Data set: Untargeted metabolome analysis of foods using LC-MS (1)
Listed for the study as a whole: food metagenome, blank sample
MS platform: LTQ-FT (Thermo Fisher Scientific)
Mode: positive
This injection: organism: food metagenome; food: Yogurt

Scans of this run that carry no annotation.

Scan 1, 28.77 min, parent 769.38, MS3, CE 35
<masses>429.113 435.333 453.081 460.541 538.521 553.414 564.087 581.393 582.223 588.578 599.022 599.757 601.350 617.237 635.314 652.442 653.249 669.862 670.486 715.502 723.564 724.376 725.596 733.389 734.303 741.192 751.341 752.380</masses>
<heights>259 330 152 124 181 142 1048 461 683 175 788 199 235 172 806 1226 3391 895 3364 326 143 649 343 3210 601 658 9999 5371</heights>

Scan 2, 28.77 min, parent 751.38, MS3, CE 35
<masses>304.330 393.301 468.086 497.326 512.051 522.370 540.161 563.556 571.011 581.500 583.376 611.455 624.458 633.575 634.442 635.441 652.424 687.195 705.822 706.653 707.375 715.536 716.273 723.308 723.945 733.297 734.114 734.774</masses>
<heights>555 202 147 297 219 195 269 1289 242 745 729 582 464 308 420 241 9999 183 260 375 241 878 739 3174 229 3200 873 527</heights>

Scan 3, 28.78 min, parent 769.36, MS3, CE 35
<masses>284.337 411.229 434.396 435.589 450.126 470.511 481.149 530.141 536.323 583.360 599.446 617.191 625.600 635.287 652.673 653.416 662.629 668.247 670.174 706.414 723.538 725.312 733.462 734.069 739.613 751.345 752.289</masses>
<heights>410 159 294 330 200 133 258 171 264 521 889 189 250 276 2275 1411 258 167 2817 277 117 414 2001 406 147 9999 6425</heights>

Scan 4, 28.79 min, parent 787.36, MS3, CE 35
<masses>470.282 545.009 599.275 617.597 653.347 670.188 706.353 716.055 733.352 734.278 741.106 751.433 752.448 759.471 769.373</masses>
<heights>384 102 893 230 511 995 444 255 532 163 593 8012 654 248 9999</heights>

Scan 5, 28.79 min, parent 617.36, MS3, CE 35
<masses>429.325 563.368 564.153 572.321 581.336 582.285 599.353</masses>
<heights>468 976 1395 451 6181 379 9999</heights>

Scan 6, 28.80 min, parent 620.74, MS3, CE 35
<masses>226.138 365.275 444.387 454.255 464.186 497.774 519.345 520.471 521.433 534.870 536.646 538.188 544.624 558.351 564.040 577.440 578.259 583.005 587.578 588.226 600.450 603.140 603.917 605.039 605.993 608.965 611.251 612.102</masses>
<heights>1424 791 938 1467 1064 848 2270 1383 1821 1272 881 931 1207 829 3120 5947 2328 9999 7821 1118 1056 1268 1128 2284 2578 3589 6147 865</heights>

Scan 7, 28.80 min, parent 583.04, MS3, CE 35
<masses>226.180 365.268 382.345 454.493 484.219 487.194 491.741 493.419 497.994 500.468 501.212 502.298 506.989 519.434 533.848 534.997 544.433 545.145 545.812 549.920 550.596 558.016 562.175 563.088 571.117 571.866 573.601 574.270</masses>
<heights>760 3232 2729 1169 1216 742 875 1186 3203 733 789 3225 3484 5317 1161 1016 5947 4143 1960 7748 2470 1667 4130 967 6513 4397 9999 738</heights>

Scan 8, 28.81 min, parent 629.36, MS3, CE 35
<masses>204.120 230.238 237.999 269.018 329.347 342.117 352.210 370.175 377.084 387.095 394.094 412.180 413.266 430.248 448.767 452.104 466.088 480.368 481.304 498.409 501.266 594.576 611.304 612.477</masses>
<heights>381 1367 873 1050 1235 907 2387 1817 434 1761 1348 665 2240 8881 1597 1288 588 2863 370 4187 465 2427 9999 559</heights>

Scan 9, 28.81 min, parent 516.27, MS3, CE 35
<masses>199.089 216.172 230.000 239.317 265.860 287.113 298.929 299.983 317.237 340.411 358.111 370.205 371.127 388.525 426.377 481.346 498.291 499.253</masses>
<heights>310 390 417 191 149 131 239 397 2954 234 127 164 199 158 173 615 9999 2387</heights>

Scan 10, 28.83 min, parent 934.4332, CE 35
<masses>429.328 470.155 500.325 563.552 581.401 582.405 599.305 617.454 634.462 652.386 653.242 670.246 688.447 725.549 733.411 734.568 741.335 742.277 746.460 751.353 752.341 759.453 769.318 787.380 880.372 898.395 916.356 916.990</masses>
<heights>296 165 190 597 1097 159 1875 584 192 3664 1700 4555 1747 193 462 172 287 176 5815 9999 2189 504 9042 6220 489 677 1340 241</heights>

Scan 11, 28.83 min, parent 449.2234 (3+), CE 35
<masses>166.007 286.258 300.274 313.245 365.307 379.135 388.434 417.343 422.235 428.172 437.513 460.123 474.044 482.531 491.450 492.211 508.596 517.584 568.211 576.836 577.536 582.087 582.983 590.913 591.644 599.606 600.516 747.486</masses>
<heights>651 1146 1025 906 1265 373 424 515 1081 7504 672 485 2107 861 1579 457 3132 2293 446 1449 646 9999 608 7851 3889 1256 341 875</heights>

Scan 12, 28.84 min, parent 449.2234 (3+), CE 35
<masses>166.023 286.270 300.278 313.205 365.282 366.188 388.301 394.443 417.334 422.170 428.274 437.495 473.967 474.884 482.462 491.301 492.190 508.570 517.524 577.011 577.876 582.118 583.134 591.145 592.021 599.603 600.557 747.399</masses>
<heights>735 759 950 732 1108 307 339 361 787 1150 8539 1117 1927 392 363 1093 664 1560 2247 790 540 7763 776 9999 911 1156 379 948</heights>

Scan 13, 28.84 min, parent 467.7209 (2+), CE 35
<masses>147.988 189.029 247.159 318.218 387.207 394.065 402.866 420.408 422.246 444.676 447.219 449.788 452.204 455.778 456.880 458.768 488.403 544.436 548.378 581.311 599.370 617.333 670.393 688.373 746.356 751.364 769.273 787.397</masses>
<heights>984 235 478 2605 387 715 312 200 208 275 1166 2339 298 410 217 1160 735 226 659 285 1187 7211 460 1567 901 1174 3203 9999</heights>

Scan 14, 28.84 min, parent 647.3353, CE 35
<masses>230.172 283.214 301.197 317.135 329.373 347.290 394.258 411.241 412.233 429.183 430.312 448.259 480.492 481.429 482.411 483.196 498.251 499.278 501.334 516.319 585.389 593.328 594.401 611.424 612.519 629.398 630.430 638.459</masses>
<heights>374 163 221 161 243 276 536 1173 277 1472 984 2380 208 248 168 138 2002 436 168 3889 161 347 327 1286 752 9999 886 175</heights>

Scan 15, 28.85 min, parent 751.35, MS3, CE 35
<masses>314.361 378.868 416.201 434.271 522.225 531.412 536.417 540.059 563.262 565.436 571.305 581.379 583.484 599.515 633.878 634.583 636.386 652.393 663.612 706.566 707.599 715.488 723.419 733.456 734.388</masses>
<heights>199 142 367 421 248 121 185 362 573 130 140 893 124 251 202 137 104 9999 115 225 498 912 2519 2800 505</heights>

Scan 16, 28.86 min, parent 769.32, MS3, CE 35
<masses>254.117 359.026 411.619 440.205 482.358 512.411 521.380 553.490 575.302 581.426 582.387 599.111 601.374 617.376 635.171 636.694 652.541 653.219 670.356 708.748 724.239 725.456 726.455 733.372 734.500 741.496 751.407 752.366</masses>
<heights>322 346 189 207 283 203 254 233 172 739 342 279 237 659 430 608 970 3139 5888 210 230 389 384 3034 446 249 9999 7226</heights>

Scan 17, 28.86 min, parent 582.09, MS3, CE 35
<masses>235.116 320.151 381.695 401.443 403.429 408.517 409.939 417.501 451.154 452.189 460.247 464.936 473.826 474.547 482.766 500.394 508.621 516.925 517.615 525.409 526.059 534.047 546.619 560.172 564.525 568.163 569.393 573.187</masses>
<heights>1444 283 277 281 1198 654 588 1066 347 512 1093 547 5170 558 2126 369 1782 1199 366 3286 1291 1041 343 3217 3425 9999 497 1294</heights>

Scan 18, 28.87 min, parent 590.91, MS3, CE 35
<masses>235.155 236.290 336.567 417.500 443.101 473.872 493.351 500.156 508.504 509.522 529.078 534.415 538.796 542.872 554.893 560.233 561.675 564.841 568.198 571.591 573.720 576.178 577.182 578.463 581.993 582.633</masses>
<heights>371 222 114 515 216 984 290 149 245 104 416 157 245 249 135 754 152 166 377 420 197 291 3559 156 9999 2673</heights>

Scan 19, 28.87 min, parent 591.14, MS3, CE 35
<masses>235.200 354.209 365.544 397.500 460.081 473.897 484.092 501.851 508.757 514.455 520.576 527.358 534.347 542.297 547.867 559.823 560.612 562.052 567.862 568.837 573.120 573.827 577.003 577.952 582.047 582.908 583.876</masses>
<heights>365 134 114 110 138 173 119 159 160 137 172 107 791 109 217 262 381 164 536 118 168 197 2282 435 9999 424 197</heights>

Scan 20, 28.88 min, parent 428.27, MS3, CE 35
<masses>179.916 183.146 191.152 203.027 207.062 235.251 286.323 293.812 298.906 300.462 301.261 313.063 333.450 336.213 342.331 343.224 347.768 348.454 365.274 366.426 379.239 388.272 403.206 403.930 413.199 417.404 418.327 421.986</masses>
<heights>575 313 371 203 451 1210 5712 282 351 1384 370 401 933 639 9999 549 200 189 3137 250 714 1675 654 359 197 284 206 407</heights>

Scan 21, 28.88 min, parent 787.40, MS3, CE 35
<masses>354.351 404.435 420.214 500.156 599.267 617.358 635.200 652.103 653.487 668.441 670.306 715.961 724.277 733.513 743.682 751.363 752.465 769.330</masses>
<heights>182 174 107 143 284 239 163 117 241 131 1691 182 212 400 116 9999 1302 8061</heights>

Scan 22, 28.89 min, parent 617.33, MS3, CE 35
<masses>223.206 429.342 483.283 536.055 536.672 555.394 563.379 564.304 581.291 581.935 599.319</masses>
<heights>136 240 220 107 101 134 817 200 5771 554 9999</heights>

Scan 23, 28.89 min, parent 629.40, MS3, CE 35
<masses>211.870 222.264 242.087 266.208 301.303 311.142 329.184 330.113 347.325 411.346 412.331 413.680 429.332 430.366 452.334 454.286 463.333 480.346 481.449 483.207 498.385 540.292 541.238 585.333 593.749 594.467 611.371 612.465</masses>
<heights>801 815 307 1549 548 809 1673 467 875 489 345 865 830 9999 477 489 475 913 1344 292 1736 332 1420 837 985 2079 9496 3237</heights>

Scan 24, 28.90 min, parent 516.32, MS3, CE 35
<masses>200.101 216.155 256.132 287.535 317.213 340.217 341.317 357.986 370.416 388.164 392.289 453.986 481.206 498.407 499.524</masses>
<heights>218 279 240 144 3762 450 777 409 438 919 176 734 2363 9999 858</heights>

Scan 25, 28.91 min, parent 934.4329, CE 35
<masses>470.120 500.445 563.332 564.189 571.323 581.296 582.150 599.354 617.499 634.364 635.459 652.359 653.259 670.325 688.347 723.637 724.416 728.393 733.304 742.311 746.402 751.401 752.303 759.485 769.301 787.364 898.488 916.422</masses>
<heights>262 338 313 332 275 1445 272 2293 622 569 382 3589 1503 3867 1044 331 380 291 763 276 5273 9608 1946 467 9999 6757 906 1627</heights>

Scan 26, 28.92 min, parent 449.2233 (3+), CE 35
<masses>166.059 286.445 300.462 313.252 365.286 394.358 417.326 421.936 428.188 437.513 459.740 474.010 482.383 491.358 491.961 508.537 517.355 517.996 568.028 577.160 582.180 582.998 591.133 591.956 599.520 600.397 729.325 747.553</masses>
<heights>720 996 1278 730 1527 460 431 991 7690 1113 573 2263 624 1653 520 2441 1396 513 576 1924 9281 449 9999 642 1382 395 391 981</heights>

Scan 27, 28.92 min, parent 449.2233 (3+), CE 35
<masses>165.971 286.360 300.295 313.270 365.270 394.496 417.387 422.265 428.251 437.463 443.451 459.634 473.963 482.615 491.511 508.630 517.556 568.102 576.860 577.498 582.158 582.979 591.168 592.009 599.432 600.248 729.476 747.406</masses>
<heights>776 892 1031 566 1047 418 845 1128 7387 697 763 394 2029 488 2512 2922 1803 522 1174 542 7997 895 9999 1071 601 522 353 791</heights>

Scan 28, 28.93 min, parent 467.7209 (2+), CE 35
<masses>147.964 188.984 247.118 318.197 338.419 365.435 387.296 446.026 447.252 449.731 450.387 455.571 458.725 488.314 518.429 548.291 581.391 599.279 617.361 634.533 652.562 670.367 688.434 746.490 751.447 769.283 769.906 787.335</masses>
<heights>1083 190 311 1975 135 174 504 260 1008 2607 188 789 1527 760 264 448 418 1212 5336 218 136 517 1554 841 731 2807 132 9999</heights>

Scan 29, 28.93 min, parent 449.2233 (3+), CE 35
<masses>166.049 286.413 300.205 313.200 365.261 417.262 422.113 428.233 437.559 443.346 473.959 482.398 491.504 492.341 508.537 509.479 517.529 568.234 577.183 578.119 581.981 582.584 590.905 591.539 592.467 599.513 600.487 747.354</masses>
<heights>812 903 1741 845 1210 672 1016 9999 1157 1150 2054 623 1964 438 2883 458 1753 627 1189 427 6557 4526 7543 6054 447 1361 435 861</heights>

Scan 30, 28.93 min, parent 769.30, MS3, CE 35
<masses>373.340 452.173 517.300 520.324 553.355 563.655 571.333 581.372 599.368 605.414 617.392 635.023 652.219 653.341 670.317 681.485 689.492 705.699 707.651 708.698 715.497 716.479 723.873 725.128 733.342 734.178 751.354 752.474</masses>
<heights>278 159 167 497 444 455 225 273 1225 173 500 705 774 3156 4585 224 345 213 259 291 457 223 273 600 1738 1286 9999 4316</heights>

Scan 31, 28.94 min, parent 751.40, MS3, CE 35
<masses>434.193 436.575 500.349 506.456 540.113 553.357 581.266 583.457 599.488 616.117 624.379 634.363 635.250 644.936 646.220 652.321 662.156 671.214 688.427 690.002 705.346 706.351 707.510 715.421 716.498 723.368 733.391 734.381</masses>
<heights>397 247 171 132 497 105 701 264 366 151 246 409 372 136 103 9999 156 104 192 126 175 204 789 1207 213 2337 3398 681</heights>

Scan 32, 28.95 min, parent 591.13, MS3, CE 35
<masses>235.244 354.527 417.435 465.304 473.900 499.539 508.741 522.882 534.664 547.384 555.473 560.267 564.428 568.241 569.209 572.972 577.077 582.066 583.004</masses>
<heights>279 114 131 217 565 101 325 293 362 138 150 1011 167 1039 343 239 3354 9999 286</heights>

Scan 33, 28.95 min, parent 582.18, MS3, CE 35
<masses>235.212 348.273 401.346 417.567 450.968 455.821 460.335 473.816 474.422 477.525 482.568 496.404 501.430 508.660 525.326 525.968 528.370 533.243 533.973 551.076 559.621 560.530 564.341 565.121 565.724 567.086 568.140 573.205</masses>
<heights>1438 892 448 1710 486 605 2793 7084 1147 759 445 539 461 2607 4912 1737 661 636 425 774 3996 2629 5234 1152 799 653 9999 4799</heights>

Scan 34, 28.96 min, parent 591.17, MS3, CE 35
<masses>235.033 316.345 372.165 417.986 424.969 462.431 466.475 474.234 482.349 483.077 500.386 514.347 521.497 526.947 528.377 542.510 548.218 560.159 561.186 564.457 567.907 568.975 573.685 575.969 576.949 577.630 582.148 582.971</masses>
<heights>591 118 112 298 106 147 196 602 120 113 156 168 330 324 105 209 117 395 155 130 281 242 814 323 3186 1970 9999 1047</heights>

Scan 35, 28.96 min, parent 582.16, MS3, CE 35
<masses>235.066 417.530 452.160 456.072 459.929 460.596 469.034 473.757 474.436 482.217 483.333 492.003 508.742 511.238 517.178 524.698 525.350 526.151 534.447 538.839 555.980 560.274 561.160 564.258 565.137 568.124 573.215 574.196</masses>
<heights>893 2558 687 406 1147 423 434 4626 2549 612 513 439 4145 487 537 402 2510 1265 1060 519 504 2883 951 3496 893 9999 6293 611</heights>

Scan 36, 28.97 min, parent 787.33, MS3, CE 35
<masses>392.566 453.316 470.257 482.597 500.388 572.315 582.393 589.406 599.352 635.252 652.437 653.238 670.077 670.761 688.545 700.381 707.621 723.396 725.527 733.557 751.346 752.441 759.473 769.421</masses>
<heights>260 304 120 243 186 208 375 106 404 128 215 1046 1163 258 159 139 125 243 391 534 8720 1238 691 9999</heights>

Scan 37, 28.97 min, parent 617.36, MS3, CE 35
<masses>418.904 429.361 433.614 537.425 538.432 563.254 564.329 571.003 581.318 582.240 587.672 599.278 599.973</masses>
<heights>102 187 343 214 209 669 649 159 9638 399 268 9999 296</heights>

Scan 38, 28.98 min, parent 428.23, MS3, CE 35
<masses>154.996 167.961 210.069 212.042 235.102 236.330 249.129 283.355 286.283 287.162 300.225 300.869 307.617 333.220 337.959 340.157 342.304 343.203 346.957 365.248 366.179 378.818 386.949 388.643 401.353 412.323 417.436 422.042</masses>
<heights>317 317 403 485 2624 441 1204 394 9999 796 5190 748 455 513 432 496 8930 1505 742 2524 510 843 506 1033 455 979 2079 2015</heights>

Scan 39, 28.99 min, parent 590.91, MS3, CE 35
<masses>235.164 348.314 403.331 460.133 474.142 499.977 501.469 508.630 517.890 534.417 542.352 543.009 552.226 560.421 568.144 569.252 571.333 577.110 582.132 583.089</masses>
<heights>322 137 122 182 541 198 143 182 101 267 374 270 177 217 907 485 102 3403 9999 214</heights>

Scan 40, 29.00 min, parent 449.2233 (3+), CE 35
<masses>166.052 286.300 300.408 313.194 342.498 365.289 394.335 400.142 417.516 422.050 428.137 437.562 474.049 482.548 491.544 492.456 508.569 517.588 568.012 568.665 577.133 582.114 591.136 591.987 599.562 729.427 747.427 748.482</masses>
<heights>506 874 1197 917 327 1477 314 315 1113 1249 7690 649 2573 410 1900 259 2357 2593 339 252 1263 7426 9999 562 1417 254 806 300</heights>

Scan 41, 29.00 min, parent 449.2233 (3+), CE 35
<masses>166.073 286.264 300.203 313.218 365.229 385.100 388.398 394.359 417.465 422.170 428.245 437.508 443.266 474.018 482.614 491.559 508.579 517.460 560.211 568.007 576.157 577.083 582.138 582.990 591.073 592.018 599.623 747.434</masses>
<heights>484 1028 1163 864 1218 397 370 560 863 1245 7197 806 647 2429 914 2491 2168 1662 380 467 319 1185 8446 908 9999 997 1150 939</heights>

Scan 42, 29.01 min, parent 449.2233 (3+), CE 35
<masses>166.054 286.422 300.201 313.197 365.203 385.243 394.181 417.280 422.255 428.304 437.632 443.509 459.855 473.819 474.549 491.569 492.506 508.575 517.352 517.996 577.225 582.153 583.104 591.152 592.158 599.527 747.406 748.426</masses>
<heights>503 975 687 682 1119 451 417 476 842 7035 601 1251 528 1269 659 2016 579 2073 1305 604 933 6879 1205 9999 1214 817 795 414</heights>

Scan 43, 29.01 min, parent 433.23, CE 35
<masses>147.830 155.133 223.140 241.173 243.168 261.121 268.076 285.091 286.019 296.359 308.929 314.258 323.930 332.804 337.912 354.122 356.210 362.232 371.140 372.264 387.191 388.296 397.127 406.447 415.164 415.890 421.212 422.004</masses>
<heights>208 126 256 121 347 9999 5722 412 1837 396 275 125 175 130 152 330 182 626 213 193 206 900 680 370 7538 256 475 710</heights>

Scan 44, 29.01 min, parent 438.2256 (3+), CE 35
<masses>337.284 383.792 389.132 421.008 426.572 427.586 432.136 533.512 566.107 575.103 583.989 609.540</masses>
<heights>238 121 183 1511 9999 114 435 502 118 669 1495 122</heights>

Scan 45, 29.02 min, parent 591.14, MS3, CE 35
<masses>235.006 355.596 365.478 464.796 474.151 482.507 500.791 517.480 528.622 534.653 560.138 564.311 565.425 568.054 569.407 571.622 573.553 576.929 577.583 578.225 582.093 583.156 587.994</masses>
<heights>289 150 216 255 524 451 134 132 373 444 369 211 176 669 297 171 126 2524 1150 303 9999 327 174</heights>

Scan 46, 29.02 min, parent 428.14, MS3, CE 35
<masses>207.208 211.348 228.027 235.098 249.170 286.131 293.909 298.757 300.379 318.268 319.120 330.112 333.437 336.345 338.337 339.425 342.427 347.482 349.583 365.402 366.303 367.346 388.310 389.139 400.826 410.873 416.241 418.157</masses>
<heights>193 305 159 1667 782 2876 773 174 5331 266 447 305 1361 649 166 278 9999 323 184 2001 182 331 374 322 862 614 831 529</heights>

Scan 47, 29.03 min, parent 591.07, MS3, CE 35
<masses>235.192 354.416 355.381 417.143 444.487 460.019 474.265 475.096 482.516 483.283 494.531 500.869 508.513 526.862 529.032 534.379 542.846 547.840 555.646 560.014 561.918 564.344 568.138 569.170 570.023 577.030 582.127</masses>
<heights>239 104 168 126 116 215 532 165 149 119 120 181 149 122 100 245 108 235 120 346 109 169 325 180 125 2956 9999</heights>

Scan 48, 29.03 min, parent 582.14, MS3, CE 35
<masses>235.223 323.177 394.924 403.412 417.593 442.374 456.298 460.063 469.558 473.883 474.582 503.984 508.653 511.976 516.016 525.339 526.094 536.390 546.358 551.314 559.738 560.476 564.462 565.394 566.421 568.208 571.678 573.437</masses>
<heights>715 263 884 290 1714 388 753 475 384 2846 1743 685 2026 333 266 1805 1335 300 815 1662 439 533 2690 1396 334 9999 558 1728</heights>

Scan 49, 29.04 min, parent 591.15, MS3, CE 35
<masses>235.174 365.310 403.702 417.251 438.135 474.063 482.538 483.239 508.436 509.123 517.833 525.483 534.508 547.350 560.366 564.210 568.078 569.391 570.052 571.724 573.562 577.132 578.008 582.069 583.044</masses>
<heights>144 125 125 137 159 791 226 120 371 111 220 117 526 251 337 123 391 442 117 147 311 2839 322 9999 620</heights>

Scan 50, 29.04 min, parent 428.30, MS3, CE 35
<masses>190.088 206.990 228.207 235.208 236.334 249.215 286.363 293.719 298.841 300.118 301.264 330.940 333.306 333.979 336.485 337.359 342.196 342.933 345.498 348.104 349.342 354.400 365.407 379.901 385.078 416.337 417.713 422.237</masses>
<heights>487 811 818 2191 518 1350 6254 330 973 5146 421 300 810 358 715 525 9999 4467 2274 1434 305 1012 2470 1085 3952 1136 1620 2447</heights>

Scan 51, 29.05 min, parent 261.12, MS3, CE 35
<masses>85.955 130.083 147.942 215.112 225.925 243.139</masses>
<heights>1073 690 9999 507 137 2568</heights>
